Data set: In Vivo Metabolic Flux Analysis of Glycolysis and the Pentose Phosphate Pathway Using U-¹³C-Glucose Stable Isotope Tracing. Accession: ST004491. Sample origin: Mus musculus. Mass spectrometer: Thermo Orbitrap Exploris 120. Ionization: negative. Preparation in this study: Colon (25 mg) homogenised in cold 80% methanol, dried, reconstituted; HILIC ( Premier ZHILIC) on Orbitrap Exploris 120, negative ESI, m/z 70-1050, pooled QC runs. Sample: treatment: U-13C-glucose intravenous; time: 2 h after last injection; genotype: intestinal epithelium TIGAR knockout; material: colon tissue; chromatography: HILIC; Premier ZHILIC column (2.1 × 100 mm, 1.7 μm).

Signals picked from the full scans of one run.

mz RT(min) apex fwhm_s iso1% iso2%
116.0717 3.01 1.1e6 1 - -
165.8373 3.01 5.7e5 1 - -
243.0180 3.02 1.2e6 4 9 5
300.0395 3.03 2.0e6 3 9 5
90.0277 3.03 5.1e5 2 - -
92.0345 3.03 1.2e6 3 - -
173.0091 3.03 2.7e5 6 - -
91.0311 3.03 3.1e5 8 - -
190.9860 3.03 2.6e5 13 - -
154.9474 3.03 2.5e5 9 - -
114.9341 3.04 3.0e5 9 - -
350.0893 3.04 8.1e5 3 14 -
265.1479 3.04 7.7e5 12 15 -
233.0104 3.04 4.0e5 4 11 -
232.0125 3.04 3.3e5 5 10 13
274.0609 3.04 2.8e5 4 10 -
292.0337 3.04 2.5e5 5 13 53
244.9426 3.05 1.4e6 4 5 60
293.0316 3.05 1.0e6 4 10 -
258.0834 3.05 6.2e5 4 7 15
326.0450 3.05 4.1e5 2 10 30
198.0748 3.05 2.7e5 4 - -
208.9659 3.05 3.9e5 3 9 33
293.1799 3.05 2.4e5 8 - -
268.9871 3.06 4.1e5 4 12 -
251.0209 3.06 3.2e5 4 - -
230.9270 3.06 2.4e5 3 - -
90.0278 3.07 4.8e5 11 - -
92.0345 3.07 9.9e5 3 - -
423.0588 3.07 2.4e5 3 - -
152.0023 3.08 2.5e5 1 - -
391.0326 3.08 2.5e5 2 17 -
253.0595 3.08 2.3e5 6 - -
152.0023 3.09 5.4e5 2 - -
154.9474 3.09 2.3e5 3 - -
165.8373 3.10 5.7e5 6 - -
136.8917 3.10 2.8e5 7 - -
209.0238 3.10 2.7e5 2 - -
162.0560 3.10 4.2e5 1 15 -
134.8947 3.11 9.2e5 6 - -
207.0491 3.11 2.3e5 1 - -
206.0459 3.11 2.2e6 2 9 -
162.0561 3.11 7.4e5 2 8 -
256.0594 3.11 4.2e5 6 - -
103.0401 3.11 3.0e5 4 8 -
328.0453 3.12 1.1e6 3 15 -
211.0282 3.12 3.3e5 2 - -
141.0169 3.12 9.9e5 5 - -
129.0194 3.12 9.5e5 4 - -
314.0188 3.12 7.5e5 2 9 5
168.9894 3.12 3.9e5 4 - -
154.9474 3.12 2.5e5 9 - -
88.0404 3.12 2.9e5 14 - -
129.0193 3.13 8.5e5 2 - -
163.8403 3.13 7.5e5 9 - -
191.9838 3.13 6.3e5 2 - -
114.9341 3.13 3.2e5 14 - -
165.8374 3.14 7.4e5 4 - -
168.8362 3.14 6.2e5 1 - -
167.8344 3.14 2.5e5 8 - -
112.0517 3.14 5.6e5 4 - -
141.0170 3.15 1.2e6 3 6 -
160.9355 3.15 4.2e5 13 - -
211.9292 3.16 3.9e5 8 - -
87.0087 3.16 3.4e5 1 - -
377.9851 3.16 2.8e5 15 - -
217.0030 3.17 2.0e6 13 7 -
168.9894 3.17 3.1e5 3 - -
168.8363 3.17 6.0e5 2 - -
170.8333 3.18 9.0e5 10 - -
191.9841 3.18 6.0e5 2 - -
134.0472 3.18 2.8e5 10 - -
299.0826 3.19 3.8e5 3 18 -
92.0345 3.20 7.8e5 8 - -
314.0188 3.20 6.6e5 3 - -
87.0087 3.21 9.6e5 4 7 5
112.0517 3.21 5.5e5 11 - -
165.0339 3.21 5.3e5 1 - -
173.0091 3.21 3.2e5 9 - -
229.9969 3.21 2.8e5 4 10 32
353.1193 3.21 2.4e5 3 - -
91.0303 3.21 2.3e5 1 - -
206.9503 3.21 3.4e5 4 14 35
99.0088 3.21 3.1e5 5 - -
247.9229 3.21 2.7e5 3 - -
322.0137 3.21 1.2e6 2 16 33
346.0580 3.21 1.1e6 2 21 8
256.0677 3.21 8.1e5 3 14 16
266.9714 3.21 4.5e5 4 17 38
249.0053 3.21 3.3e5 4 11 -
249.9199 3.21 3.1e5 3 - -
290.0181 3.21 3.0e5 4 - -
253.0500 3.21 2.8e5 3 - -
345.0601 3.21 2.4e5 2 28 98
137.9867 3.21 2.4e5 3 - -
272.0453 3.21 2.4e5 3 18 -
230.9947 3.21 2.4e5 4 15 -
129.0194 3.22 1.7e6 3 - -
291.0159 3.22 9.5e5 4 15 4
159.9392 3.22 2.7e5 10 - -
